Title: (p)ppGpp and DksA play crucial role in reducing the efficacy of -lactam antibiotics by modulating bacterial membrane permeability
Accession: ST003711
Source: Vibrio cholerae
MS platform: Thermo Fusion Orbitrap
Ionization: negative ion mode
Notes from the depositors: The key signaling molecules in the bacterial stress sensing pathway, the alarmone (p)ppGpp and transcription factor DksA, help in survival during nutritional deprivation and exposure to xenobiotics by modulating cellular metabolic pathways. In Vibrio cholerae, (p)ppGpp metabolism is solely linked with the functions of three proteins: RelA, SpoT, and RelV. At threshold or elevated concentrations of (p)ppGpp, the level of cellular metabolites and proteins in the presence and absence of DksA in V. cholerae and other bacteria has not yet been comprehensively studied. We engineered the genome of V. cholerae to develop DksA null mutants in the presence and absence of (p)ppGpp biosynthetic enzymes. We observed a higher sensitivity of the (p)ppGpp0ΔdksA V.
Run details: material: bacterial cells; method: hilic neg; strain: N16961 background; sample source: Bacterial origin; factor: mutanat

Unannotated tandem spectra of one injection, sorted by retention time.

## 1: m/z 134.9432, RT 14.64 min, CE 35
{"Mz": [53.9066, 59.0134, 77.0769, 131.0876],
 "intensity": [38.97, 100.00, 39.77, 31.40]}

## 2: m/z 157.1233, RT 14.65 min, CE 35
{"Mz": [59.0135],
 "intensity": [100.00]}

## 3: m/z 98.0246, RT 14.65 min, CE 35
{"Mz": [62.2331, 76.1663, 76.3937, 77.5352, 85.7449],
 "intensity": [86.72, 100.00, 89.99, 91.65, 90.67]}

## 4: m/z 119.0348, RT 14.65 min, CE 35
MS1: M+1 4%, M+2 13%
{"Mz": [59.0135],
 "intensity": [100.00]}

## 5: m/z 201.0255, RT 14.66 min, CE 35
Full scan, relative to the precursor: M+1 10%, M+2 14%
{"Mz": [59.0135, 66.0739, 83.9170, 129.8496, 137.9561],
 "intensity": [100.00, 8.19, 10.47, 9.70, 9.54]}

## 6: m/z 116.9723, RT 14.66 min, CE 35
{"Mz": [59.0134, 66.0423, 92.0411],
 "intensity": [100.00, 28.10, 32.64]}

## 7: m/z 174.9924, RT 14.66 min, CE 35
{"Mz": [56.0424, 59.0135, 107.9251, 127.1354, 156.9502],
 "intensity": [16.85, 100.00, 14.31, 15.14, 15.72]}

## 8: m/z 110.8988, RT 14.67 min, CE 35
{"Mz": [51.8976, 66.0345, 102.8505],
 "intensity": [89.29, 100.00, 84.45]}

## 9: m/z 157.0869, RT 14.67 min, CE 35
{"Mz": [59.0135],
 "intensity": [100.00]}

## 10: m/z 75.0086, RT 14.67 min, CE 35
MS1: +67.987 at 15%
{"Mz": [51.3771, 52.5421, 53.4581, 66.1008, 72.5061, 75.0082],
 "intensity": [48.51, 41.09, 54.05, 44.80, 42.68, 100.00]}

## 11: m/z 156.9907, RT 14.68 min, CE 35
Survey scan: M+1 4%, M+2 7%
{"Mz": [59.0135],
 "intensity": [100.00]}

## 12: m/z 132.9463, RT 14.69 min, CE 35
{"Mz": [59.0135, 61.0265, 72.9357, 90.9210],
 "intensity": [100.00, 13.76, 14.39, 17.30]}

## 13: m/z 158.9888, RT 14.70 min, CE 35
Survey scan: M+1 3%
{"Mz": [59.0135, 60.0168, 60.9927, 61.0176],
 "intensity": [100.00, 2.38, 2.16, 5.90]}

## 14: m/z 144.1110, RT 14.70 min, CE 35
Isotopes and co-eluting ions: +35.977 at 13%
{"Mz": [56.3855, 57.9946, 58.6774, 64.5550, 69.2028, 73.9386, 75.1061, 78.4986, 80.2409],
 "intensity": [87.06, 85.11, 95.56, 84.28, 98.24, 91.16, 80.42, 84.23, 100.00]}

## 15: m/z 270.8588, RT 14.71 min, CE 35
{"Mz": [58.0225, 74.0708, 113.9768, 154.9811, 207.1010, 263.2691, 265.7996],
 "intensity": [89.55, 81.45, 97.17, 99.02, 92.68, 100.00, 88.43]}

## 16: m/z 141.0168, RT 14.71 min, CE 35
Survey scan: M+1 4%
{"Mz": [59.0135, 78.9184],
 "intensity": [100.00, 2.19]}

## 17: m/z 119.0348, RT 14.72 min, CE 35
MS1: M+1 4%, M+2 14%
{"Mz": [59.0135],
 "intensity": [100.00]}

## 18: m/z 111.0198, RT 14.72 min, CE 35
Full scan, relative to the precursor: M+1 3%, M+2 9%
{"Mz": [56.2681, 59.0895, 72.8882, 83.7158, 111.0194],
 "intensity": [34.30, 33.94, 34.33, 32.89, 100.00]}

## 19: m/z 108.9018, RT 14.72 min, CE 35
{"Mz": [51.2072, 53.5325, 60.7054, 67.7186, 71.3087, 101.4585],
 "intensity": [83.98, 87.70, 92.53, 90.23, 83.94, 100.00]}

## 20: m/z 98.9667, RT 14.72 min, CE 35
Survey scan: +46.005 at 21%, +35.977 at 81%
{"Mz": [51.6481, 53.4333, 53.7133, 55.7105, 58.1141, 58.3392, 59.0134, 60.9926, 61.5508, 64.2334, 84.6708, 85.8910],
 "intensity": [34.13, 32.74, 28.00, 25.98, 27.22, 24.18, 33.69, 100.00, 26.27, 25.88, 24.12, 24.96]}

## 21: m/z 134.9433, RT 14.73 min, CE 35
{"Mz": [59.0134, 63.0236, 91.9089, 99.9252],
 "intensity": [100.00, 36.25, 32.20, 44.17]}

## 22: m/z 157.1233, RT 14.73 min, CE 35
{"Mz": [59.0135],
 "intensity": [100.00]}

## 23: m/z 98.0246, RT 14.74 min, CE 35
{"Mz": [52.6381, 65.6332, 78.3036, 89.9298],
 "intensity": [84.67, 73.44, 100.00, 69.82]}

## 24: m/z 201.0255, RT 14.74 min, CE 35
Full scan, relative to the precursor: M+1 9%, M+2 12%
{"Mz": [59.0135, 60.0830, 76.8632, 77.4811],
 "intensity": [100.00, 10.82, 9.56, 10.42]}

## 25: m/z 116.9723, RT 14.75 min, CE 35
{"Mz": [50.2184, 52.5512, 59.0134, 79.0797, 89.0664, 98.4694, 98.5328, 111.3332],
 "intensity": [40.43, 37.40, 100.00, 35.06, 35.74, 33.74, 39.48, 36.04]}

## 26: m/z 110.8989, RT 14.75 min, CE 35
{"Mz": [53.2679, 55.2496, 58.3871, 74.7454, 78.1422, 95.4112, 100.7850, 105.9436],
 "intensity": [82.06, 89.06, 80.89, 92.84, 100.00, 78.60, 88.66, 82.86]}

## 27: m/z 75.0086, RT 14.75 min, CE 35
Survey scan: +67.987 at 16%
{"Mz": [56.0119, 69.1791, 75.0082],
 "intensity": [35.47, 39.09, 100.00]}

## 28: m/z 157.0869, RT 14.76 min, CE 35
{"Mz": [59.0135],
 "intensity": [100.00]}

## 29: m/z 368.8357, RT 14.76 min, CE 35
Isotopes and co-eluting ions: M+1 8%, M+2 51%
{"Mz": [59.0132, 119.9450, 175.0062, 279.0583, 356.9982],
 "intensity": [99.41, 83.59, 100.00, 78.12, 83.25]}

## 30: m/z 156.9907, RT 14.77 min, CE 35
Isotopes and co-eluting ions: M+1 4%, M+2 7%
{"Mz": [59.0135],
 "intensity": [100.00]}

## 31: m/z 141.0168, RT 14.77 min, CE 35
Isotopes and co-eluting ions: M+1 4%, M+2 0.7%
{"Mz": [59.0135],
 "intensity": [100.00]}

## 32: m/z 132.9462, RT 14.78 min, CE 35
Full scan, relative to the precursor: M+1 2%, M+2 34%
{"Mz": [59.0136, 62.9419, 75.0734, 75.9236],
 "intensity": [100.00, 14.55, 13.29, 13.65]}

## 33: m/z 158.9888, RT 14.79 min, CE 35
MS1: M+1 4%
{"Mz": [59.0135, 60.0169, 60.9926, 61.0176],
 "intensity": [100.00, 3.27, 2.01, 6.13]}

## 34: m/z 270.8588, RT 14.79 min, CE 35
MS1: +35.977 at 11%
{"Mz": [59.0135, 101.9528, 155.1645, 155.8468, 162.1146, 201.8540, 245.3039, 264.8286],
 "intensity": [74.66, 65.38, 63.48, 67.43, 72.02, 69.78, 100.00, 69.78]}

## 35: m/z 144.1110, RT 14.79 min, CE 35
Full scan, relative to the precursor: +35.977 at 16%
{"Mz": [59.9874, 60.0169, 74.9424, 82.0611],
 "intensity": [87.63, 100.00, 88.49, 85.31]}

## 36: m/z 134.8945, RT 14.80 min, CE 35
{"Mz": [59.0132, 63.0044, 82.9146, 97.1015, 99.0292, 104.0596, 133.1718, 134.8940],
 "intensity": [80.47, 31.79, 37.23, 33.62, 30.83, 36.45, 33.06, 100.00]}

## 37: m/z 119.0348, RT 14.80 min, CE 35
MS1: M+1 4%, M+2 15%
{"Mz": [59.0135],
 "intensity": [100.00]}

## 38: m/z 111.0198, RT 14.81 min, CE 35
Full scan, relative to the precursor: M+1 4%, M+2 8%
{"Mz": [52.0781, 57.7787, 65.4507, 71.1695, 82.3332, 83.0684, 87.7407, 89.1865, 93.2349, 111.0194],
 "intensity": [26.34, 33.86, 36.21, 31.96, 28.39, 29.25, 28.78, 30.79, 37.13, 100.00]}

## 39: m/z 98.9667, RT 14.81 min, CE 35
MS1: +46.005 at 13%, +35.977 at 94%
{"Mz": [55.0209, 59.0134, 60.9926, 62.4076, 63.3674, 85.5679],
 "intensity": [32.50, 55.37, 100.00, 32.79, 31.35, 34.79]}

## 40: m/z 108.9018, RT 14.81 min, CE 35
{"Mz": [50.7484, 52.4531, 53.1880, 58.2811, 67.3571, 69.4306, 84.3180, 86.9063, 88.7647, 92.6261, 100.1956],
 "intensity": [76.27, 77.15, 86.23, 73.58, 92.04, 98.10, 90.19, 78.37, 100.00, 81.88, 74.17]}

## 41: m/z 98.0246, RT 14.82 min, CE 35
{"Mz": [58.9128, 60.9926, 63.9026, 67.0303, 92.0713],
 "intensity": [87.40, 100.00, 93.65, 97.95, 94.19]}

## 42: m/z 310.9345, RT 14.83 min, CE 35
{"Mz": [59.0134, 149.9855, 149.9980, 150.0106, 183.0118, 207.0065, 235.8738, 249.8431],
 "intensity": [100.00, 31.47, 33.82, 35.39, 55.40, 33.38, 28.96, 33.02]}

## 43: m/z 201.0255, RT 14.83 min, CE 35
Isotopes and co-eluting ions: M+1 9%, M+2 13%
{"Mz": [59.0136, 90.0594, 109.8423, 143.9394],
 "intensity": [100.00, 11.51, 12.88, 11.91]}

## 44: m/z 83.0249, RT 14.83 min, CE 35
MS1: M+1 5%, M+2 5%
{"Mz": [56.5692, 57.6810, 72.0515, 81.1811, 83.0246],
 "intensity": [84.33, 80.81, 99.41, 92.38, 100.00]}

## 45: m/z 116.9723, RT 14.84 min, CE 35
{"Mz": [59.0134, 63.0217, 72.3107, 77.1839, 77.6546, 77.7102, 107.4811],
 "intensity": [100.00, 34.99, 39.97, 35.57, 39.38, 34.86, 34.18]}

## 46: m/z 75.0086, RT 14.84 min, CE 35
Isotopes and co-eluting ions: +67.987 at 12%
{"Mz": [51.5346, 53.8357, 58.0567, 62.1878, 65.5941, 67.5984, 67.6151, 69.2174, 75.0083],
 "intensity": [34.74, 35.35, 40.28, 34.40, 33.08, 31.76, 33.94, 37.04, 100.00]}

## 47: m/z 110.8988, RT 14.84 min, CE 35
{"Mz": [63.1471, 89.3685, 93.7411, 97.0170],
 "intensity": [84.66, 83.96, 93.68, 100.00]}

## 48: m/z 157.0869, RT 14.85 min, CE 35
{"Mz": [59.0135],
 "intensity": [100.00]}

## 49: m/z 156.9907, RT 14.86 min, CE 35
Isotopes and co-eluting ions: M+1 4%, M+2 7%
{"Mz": [59.0135],
 "intensity": [100.00]}

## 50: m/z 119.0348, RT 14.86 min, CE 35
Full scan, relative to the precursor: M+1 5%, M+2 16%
{"Mz": [59.0135],
 "intensity": [100.00]}

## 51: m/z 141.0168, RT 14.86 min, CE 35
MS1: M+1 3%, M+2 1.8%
{"Mz": [59.0135],
 "intensity": [100.00]}

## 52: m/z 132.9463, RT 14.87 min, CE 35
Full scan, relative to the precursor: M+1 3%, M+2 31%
{"Mz": [59.0135, 75.6457, 92.6758, 94.1602, 97.9306, 104.7315, 113.2839],
 "intensity": [100.00, 14.37, 16.72, 15.16, 14.28, 16.22, 14.72]}

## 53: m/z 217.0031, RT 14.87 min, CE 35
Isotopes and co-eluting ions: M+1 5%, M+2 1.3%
{"Mz": [51.9607, 59.0135, 159.9875, 174.9923, 217.0029],
 "intensity": [4.98, 100.00, 4.99, 25.63, 7.56]}

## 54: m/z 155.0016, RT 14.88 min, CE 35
{"Mz": [59.0135],
 "intensity": [100.00]}

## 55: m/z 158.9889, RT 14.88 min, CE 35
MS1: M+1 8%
{"Mz": [59.0135, 60.0168, 60.9926, 61.0176],
 "intensity": [100.00, 3.46, 2.64, 4.54]}

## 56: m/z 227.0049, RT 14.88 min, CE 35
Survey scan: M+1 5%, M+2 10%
{"Mz": [59.0135, 148.9729, 166.9837],
 "intensity": [100.00, 9.50, 32.86]}

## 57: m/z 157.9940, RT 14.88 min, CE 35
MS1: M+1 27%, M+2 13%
{"Mz": [59.0135, 60.0169],
 "intensity": [100.00, 29.61]}

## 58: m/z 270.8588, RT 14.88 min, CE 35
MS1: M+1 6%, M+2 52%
{"Mz": [51.3387, 59.0135, 64.5389, 64.6116, 107.1547, 120.5974, 131.2381, 150.0008, 155.7374, 173.5547],
 "intensity": [50.00, 71.04, 40.94, 45.78, 49.68, 49.07, 43.26, 58.15, 42.43, 100.00]}

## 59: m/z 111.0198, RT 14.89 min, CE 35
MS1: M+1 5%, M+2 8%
{"Mz": [50.5308, 53.2442, 55.3056, 58.5704, 69.9416, 90.2244, 93.0800, 101.2563, 111.0194],
 "intensity": [39.43, 33.64, 37.33, 37.77, 35.50, 36.21, 34.30, 38.28, 100.00]}

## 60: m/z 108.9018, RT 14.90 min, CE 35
{"Mz": [55.7649, 57.9126, 58.8932, 67.0296, 68.6879, 69.2172, 74.6602, 81.7718, 83.2854, 83.4754, 100.2543],
 "intensity": [97.41, 100.00, 94.43, 91.02, 92.58, 95.56, 94.43, 91.36, 91.11, 94.73, 98.10]}
